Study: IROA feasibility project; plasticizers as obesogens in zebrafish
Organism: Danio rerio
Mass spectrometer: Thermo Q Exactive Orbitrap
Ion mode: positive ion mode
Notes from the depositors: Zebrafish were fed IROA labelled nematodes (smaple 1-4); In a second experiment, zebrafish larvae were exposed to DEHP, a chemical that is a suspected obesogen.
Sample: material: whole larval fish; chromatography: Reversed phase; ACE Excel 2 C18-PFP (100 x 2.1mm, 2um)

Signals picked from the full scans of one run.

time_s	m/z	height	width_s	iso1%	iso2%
472	91.524	1.0e5	6	-	-
472	297.129	8.3e4	3	16	-
472	187.097	5.0e4	3	-	-
472	204.122	1.9e5	2	11	-
472	114.091	9.2e4	3	-	-
472	155.154	8.7e4	5	-	-
472	225.051	5.1e4	2	-	-
473	209.078	3.6e5	2	9	-
473	169.086	2.9e5	2	10	-
473	232.154	9.3e4	3	11	-
473	160.097	5.7e4	2	-	-
473	152.947	5.6e4	26	-	-
474	341.158	8.5e4	2	20	-
474	323.085	5.6e4	2	-	-
474	201.124	4.9e4	2	-	-
474	159.557	1.6e5	2	11	-
474	281.135	1.0e5	2	17	-
474	218.984	6.3e4	49	-	-
474	223.093	6.2e4	3	-	-
474	157.054	4.8e4	2	-	-
474	177.957	4.8e4	49	-	-
474	197.100	1.4e5	2	-	-
474	309.130	8.0e4	2	20	-
474	183.101	7.7e4	6	-	-
474	173.030	7.3e4	146	-	-
474	108.536	6.3e4	2	-	-
474	171.065	6.1e4	2	-	-
474	156.042	2.6e5	27	-	-
474	239.125	6.4e4	2	-	-
474	357.176	5.5e4	1	-	-
475	90.507	5.3e4	2	-	-
475	211.117	5.0e4	2	30	-
475	215.126	4.9e4	3	-	-
475	146.151	5.4e4	2	33	-
475	90.506	5.1e4	2	-	-
476	83.517	5.1e4	20	-	-
476	139.039	5.5e4	2	-	-
477	227.130	3.9e5	2	-	-
477	183.141	1.2e5	2	-	-
477	262.139	1.1e5	2	-	-
477	91.524	1.0e5	7	-	-
477	154.990	8.5e4	262	-	-
477	219.110	6.6e4	2	-	-
477	292.150	1.4e5	2	-	-
477	90.549	8.5e4	10	-	-
477	173.081	8.3e4	2	-	-
477	102.061	5.7e4	5	-	-
478	73.532	5.7e4	4	-	-
478	83.536	8.2e4	21	-	-
478	77.999	5.0e4	18	-	-
478	309.130	6.1e4	2	-	-
479	267.120	2.1e5	2	16	-
479	337.088	6.3e4	4	17	-
479	476.305	1.3e5	2	22	-
479	307.715	7.8e4	2	37	-
479	211.094	6.7e4	3	-	-
479	343.129	5.3e4	2	-	-
480	96.526	4.9e4	13	-	-
480	114.073	1.7e5	78	-	-
481	244.128	3.0e5	2	-	-
481	236.110	1.3e5	2	-	-
481	271.115	8.3e4	2	13	-
481	83.517	6.1e4	8	-	-
482	267.120	2.1e5	2	14	-
482	227.128	1.3e5	2	-	-
482	177.100	1.3e5	2	9	-
482	200.175	6.2e4	2	-	-
482	149.023	3.8e5	3	10	-
482	167.033	1.3e5	3	9	-
482	90.503	8.5e4	15	-	-
482	102.007	5.9e4	4	-	-
482	144.021	1.0e5	3	-	-
482	115.075	9.7e4	4	-	-
482	128.107	6.0e4	4	-	-
482	197.078	2.8e5	2	8	-
483	229.146	1.4e5	2	27	-
483	99.044	8.0e4	3	-	-
483	239.088	1.1e5	2	13	-
483	182.107	8.2e4	3	-	-
483	157.086	7.6e4	2	-	-
484	211.117	5.2e4	2	21	-
484	82.022	1.5e5	30	-	-
484	215.126	6.4e4	2	-	-
484	185.081	5.8e4	3	-	-
484	99.014	8.5e4	9	-	-
485	89.507	1.9e5	9	-	-
485	309.130	9.0e4	4	15	-
485	253.140	8.7e4	2	11	-
485	90.549	8.3e4	8	-	-
485	73.532	6.6e4	10	-	-
485	102.061	5.9e4	7	-	-
485	236.130	1.3e5	4	-	-
485	232.122	1.3e5	2	-	-
485	166.117	5.3e4	2	-	-
485	140.552	5.2e4	2	-	-
486	160.097	9.0e4	2	-	-
486	271.115	1.6e5	2	12	-
486	100.029	1.6e5	302	-	-
486	269.135	1.2e5	3	16	-
486	253.104	5.2e4	2	-	-
487	84.064	1.6e5	1	-	-
487	520.332	9.7e4	2	30	-
487	173.081	8.1e4	2	-	-
487	341.157	6.2e4	6	-	-
487	345.130	4.7e4	3	-	-
487	170.561	8.1e4	2	30	-
487	266.120	6.0e4	2	-	-
487	274.139	1.4e5	2	-	-
487	172.106	5.7e4	2	-	-
487	159.053	4.7e4	2	-	-
487	76.030	3.0e5	1	-	-
487	199.987	2.9e5	253	9	-
487	171.088	1.9e5	2	-	-
487	166.086	1.6e5	2	-	-
487	229.130	1.5e5	2	-	-
487	75.030	1.4e5	2	-	-
487	147.100	1.2e5	2	-	-
487	163.062	1.2e5	2	-	-
487	297.129	1.1e5	3	-	-
487	168.016	1.0e5	141	-	-
487	242.098	6.9e4	1	-	-
487	109.101	6.6e4	6	-	-
487	139.095	5.8e4	2	-	-
487	173.107	5.8e4	2	-	-
487	304.067	5.0e4	2	-	-
488	152.108	3.3e5	2	-	-
488	230.138	3.0e5	2	-	-
488	111.541	3.0e5	3	-	-
488	176.126	2.7e5	2	12	-
488	226.127	2.1e5	2	-	-
488	183.575	1.5e5	2	-	-
488	174.570	1.3e5	2	-	-
488	250.116	1.2e5	1	-	-
488	182.108	1.2e5	2	-	-
488	312.086	1.0e5	2	-	-
488	113.036	9.1e4	3	-	-
488	127.112	8.3e4	6	-	-
488	152.102	7.0e4	2	-	-
488	239.089	6.5e4	2	-	-
488	179.566	5.6e4	2	-	-
488	154.057	5.1e4	2	-	-
488	266.089	5.1e4	1	-	-
488	175.094	4.7e4	2	-	-
488	329.157	3.3e5	2	15	-
488	101.528	1.9e5	5	-	-
488	108.536	1.4e5	2	-	-
488	99.014	1.2e5	24	-	-
488	100.529	8.8e4	2	-	-
488	169.075	7.5e4	2	-	-
488	172.067	6.6e4	2	-	-
488	199.136	6.0e4	2	-	-
488	195.084	6.0e4	2	-	-
488	84.057	5.9e4	1	-	-
488	178.106	5.4e4	2	-	-
488	91.542	4.9e4	2	-	-
488	89.507	1.9e5	2	-	-
488	281.136	1.1e5	2	20	-
488	180.122	7.4e4	2	-	-
488	182.132	4.7e4	1	-	-
488	141.071	5.7e4	4	-	-
489	269.172	5.9e4	2	-	-
489	234.133	5.6e4	4	-	-
489	316.211	4.7e4	2	-	-
489	172.096	1.1e5	3	6	-
489	90.503	7.9e4	3	-	-
490	246.169	1.5e5	2	-	-
490	330.204	8.4e4	2	18	-
490	169.086	1.9e5	5	10	-
490	299.089	8.2e4	2	-	-
490	191.068	5.8e4	2	-	-
490	197.079	5.4e4	3	-	-
490	283.115	1.9e5	2	14	-
490	216.133	8.8e4	2	-	-
490	73.532	5.5e4	3	-	-
490	83.517	6.5e4	13	-	-
491	244.128	8.3e4	2	-	-
491	103.032	7.7e4	31	-	-
491	248.111	6.6e4	3	18	-
491	309.130	8.5e4	3	16	-
491	256.129	1.5e5	2	-	-
491	89.507	1.8e5	4	-	-
491	82.022	1.3e5	1	-	-
492	245.137	4.7e4	2	-	-
492	267.120	2.5e5	2	13	-
492	262.165	5.3e4	2	-	-
493	90.521	7.7e4	4	-	-
493	564.361	4.8e4	2	28	-
493	89.507	1.9e5	1	-	-
493	278.159	5.4e4	3	-	-
493	211.094	2.5e5	2	8	-
493	77.999	4.8e4	8	-	-
494	329.156	1.3e5	2	14	-
494	90.507	5.8e4	6	-	-
494	269.135	2.1e5	2	14	-
494	90.548	8.9e4	19	-	-
494	83.536	8.1e4	16	-	-
494	341.157	5.1e4	2	20	-
495	170.118	1.6e5	2	10	-
495	188.127	1.4e5	2	10	-
495	210.109	5.3e4	2	-	-
495	195.065	7.3e4	2	-	-
496	172.096	1.4e5	3	7	-
496	234.132	6.8e4	2	15	-
496	242.149	1.2e5	2	-	-
496	178.117	7.1e4	2	-	-
496	313.162	1.1e5	2	22	-
496	299.089	8.5e4	2	-	-
496	89.507	2.0e5	2	-	-
497	82.022	1.6e5	6	-	-
497	295.114	1.2e5	2	16	-
497	168.065	1.2e5	3	10	-
497	265.104	1.3e5	2	11	-
497	90.503	8.7e4	9	-	-
497	152.947	5.1e4	22	-	-
498	297.130	5.0e4	2	-	-
498	202.144	1.2e5	2	-	-
498	90.550	7.9e4	3	-	-
498	90.506	5.7e4	1	-	-
499	73.532	6.1e4	15	-	-
499	281.100	5.7e4	2	-	-
499	102.063	5.0e4	2	-	-
499	334.140	5.9e4	2	-	-
500	231.153	5.8e4	2	-	-
501	287.088	7.9e4	2	18	-
501	102.061	7.7e4	23	-	-
501	186.019	6.5e4	49	-	-
501	231.123	5.5e4	2	-	-
501	192.102	1.0e5	2	-	-
501	244.128	1.2e5	2	-	-
501	313.162	1.0e5	2	16	-
501	236.110	5.2e4	2	-	-
502	213.111	5.2e4	6	-	-
502	137.132	1.5e5	4	9	-
502	283.151	8.6e4	2	-	-
502	269.135	1.0e5	4	13	-
502	309.130	9.2e4	2	17	-
503	83.517	5.6e4	2	-	-
503	209.115	1.6e5	3	9	-
503	235.094	9.2e4	8	-	-
503	169.122	7.2e4	5	-	-
503	151.112	6.2e4	4	-	-
503	70.514	5.1e4	6	-	-
504	299.089	4.7e4	2	-	-
504	283.115	1.1e5	2	17	-
504	265.104	9.3e4	6	-	-
504	278.159	5.7e4	2	-	-
504	335.221	4.8e4	2	35	-
504	290.159	1.5e5	3	14	-
504	311.088	1.4e5	3	17	-
504	89.507	2.0e5	6	-	-
504	273.133	6.1e4	3	-	-
504	130.509	5.2e4	22	-	-
505	197.070	4.9e4	2	-	-
505	102.062	6.2e4	5	-	-
505	283.151	5.8e4	2	-	-
505	204.122	5.3e4	2	-	-
506	273.167	1.8e5	4	13	-
506	251.184	1.4e5	4	14	-
506	168.109	1.0e5	2	25	-
506	187.097	5.4e4	3	-	-
506	287.088	1.2e5	2	15	-
507	228.133	2.1e5	3	-	-
507	216.133	1.7e5	2	-	-
507	220.116	1.0e5	3	15	-
507	181.122	4.7e4	2	-	-
507	208.116	7.2e4	3	-	-
507	297.130	6.0e4	3	-	-
507	90.507	6.6e4	11	-	-
507	353.156	5.8e4	3	18	-
507	96.526	4.8e4	21	-	-
508	179.109	1.7e5	2	6	-
508	109.101	6.6e4	2	-	-
508	83.037	6.0e4	9	-	-
508	171.089	5.2e4	2	-	-
508	83.517	6.2e4	8	-	-
509	169.086	1.6e5	10	12	-
509	92.522	3.8e5	66	-	-
509	90.521	8.1e4	2	-	-
510	244.129	7.5e4	2	-	-
510	207.158	8.5e4	9	-	-
510	229.141	7.2e4	8	-	-
510	108.494	6.6e4	2	-	-
510	121.019	5.8e4	2	-	-
510	127.526	4.1e5	2	-	-
510	116.018	3.6e5	2	-	-
510	313.070	3.1e5	3	13	-
510	305.029	2.1e5	2	9	-
510	257.008	1.8e5	2	10	-
510	126.505	1.8e5	2	-	-
510	190.002	1.5e5	2	-	-
510	278.159	1.5e5	4	-	-
510	385.219	1.3e5	2	22	-
510	459.255	1.2e5	2	31	-
510	170.034	1.1e5	2	-	-
510	148.039	8.9e4	3	-	-
510	254.045	8.8e4	2	-	-
510	136.531	8.8e4	2	-	-
510	107.013	6.9e4	3	-	-
511	150.023	3.9e5	2	14	-
511	175.013	3.6e5	2	-	-
511	505.132	2.1e5	2	22	-
511	405.081	1.6e5	2	13	-
511	135.042	1.4e5	2	-	-
511	489.170	1.3e5	1	23	-
511	141.532	1.3e5	2	-	-
511	285.521	1.3e5	2	25	-
511	318.049	1.1e5	3	10	-
511	197.509	1.1e5	2	38	-
511	738.222	8.1e4	2	34	-
511	272.053	8.1e4	2	-	-
511	278.060	7.5e4	3	-	-
511	129.509	6.5e4	2	-	-
511	157.061	5.3e4	2	-	-
511	511.151	5.3e4	2	-	-
511	363.237	5.1e4	2	-	-
511	329.043	4.9e4	3	-	-
511	70.029	4.8e4	2	-	-
511	147.018	3.3e5	2	-	-
511	138.515	3.0e5	2	-	-
511	92.522	2.8e5	1	-	-
511	153.018	1.8e5	2	-	-
511	130.024	1.7e5	2	-	-
511	158.526	1.5e5	2	-	-
511	125.023	1.4e5	2	-	-
511	228.990	1.3e5	2	-	-
511	117.500	1.0e5	2	-	-
511	140.010	9.9e4	2	-	-
511	201.050	6.5e4	2	-	-
511	143.106	6.1e4	6	-	-
511	276.951	6.0e4	3	-	-
511	108.536	4.9e4	3	-	-
511	114.018	4.8e4	2	-	-
511	527.114	4.8e4	2	-	-
511	316.223	4.7e4	2	-	-
511	231.028	6.7e4	2	-	-
511	331.079	4.8e4	3	-	-
511	306.190	2.3e5	3	17	-
511	125.096	6.1e4	7	-	-
511	292.174	6.1e4	3	-	-
512	90.507	6.3e4	2	-	-
512	283.115	3.9e5	2	14	-
512	115.075	1.4e5	4	8	-
512	329.157	9.6e4	2	13	-
512	299.089	7.0e4	2	18	-
512	211.096	4.7e4	4	-	-
512	269.135	6.0e4	6	-	-
513	285.130	1.5e5	2	11	-
514	253.104	4.8e4	6	-	-
514	148.052	4.1e5	2	-	-
514	175.096	2.5e5	3	10	-
514	89.507	1.9e5	5	-	-
514	136.544	1.7e5	2	-	-
514	139.075	6.7e4	4	-	-
514	148.554	5.7e4	2	-	-
514	102.061	7.1e4	4	-	-
514	129.091	6.7e4	6	-	-
514	73.532	6.1e4	10	-	-
515	91.524	1.2e5	119	-	-
515	156.042	2.0e5	88	-	-
515	213.112	8.7e4	3	12	-
515	235.094	8.0e4	3	15	-
515	83.517	6.8e4	4	-	-
515	90.507	6.0e4	4	-	-
516	102.007	8.1e4	10	-	-
516	83.517	7.3e4	2	-	-
516	313.162	1.8e5	3	18	-
516	295.114	1.3e5	2	13	-
516	290.159	5.1e4	2	-	-
516	311.088	4.7e4	2	-	-
517	138.055	9.1e4	3	-	-
517	120.044	9.3e4	3	-	-
517	265.104	6.2e4	3	-	-
518	222.134	3.4e5	2	-	-
518	218.124	2.8e5	2	21	-
518	216.615	8.6e4	2	-	-
518	228.133	7.1e4	2	-	-
518	214.116	6.8e4	2	-	-
518	213.621	4.9e4	2	-	-
519	221.632	6.4e4	2	-	-
519	363.237	6.5e4	2	-	-
519	90.506	6.6e4	2	-	-
520	149.045	3.0e5	7	-	-
520	190.071	2.0e5	6	-	-
520	287.087	8.0e4	2	15	-
520	181.122	5.5e4	3	-	-
520	137.031	4.8e4	2	-	-
520	194.080	1.3e5	2	12	-
520	200.101	6.4e4	2	-	-
520	294.191	5.4e4	2	-	-
520	355.172	5.4e4	2	-	-
520	148.076	4.8e4	2	-	-
520	167.055	2.0e5	7	-	-
520	341.157	9.1e4	3	23	-
521	82.022	1.9e5	26	-	-
521	89.507	1.8e5	7	-	-
521	102.008	6.3e4	2	-	-
521	102.060	7.7e4	3	-	-
521	83.517	5.9e4	4	-	-
521	90.549	8.7e4	7	-	-
521	73.532	6.8e4	13	-	-
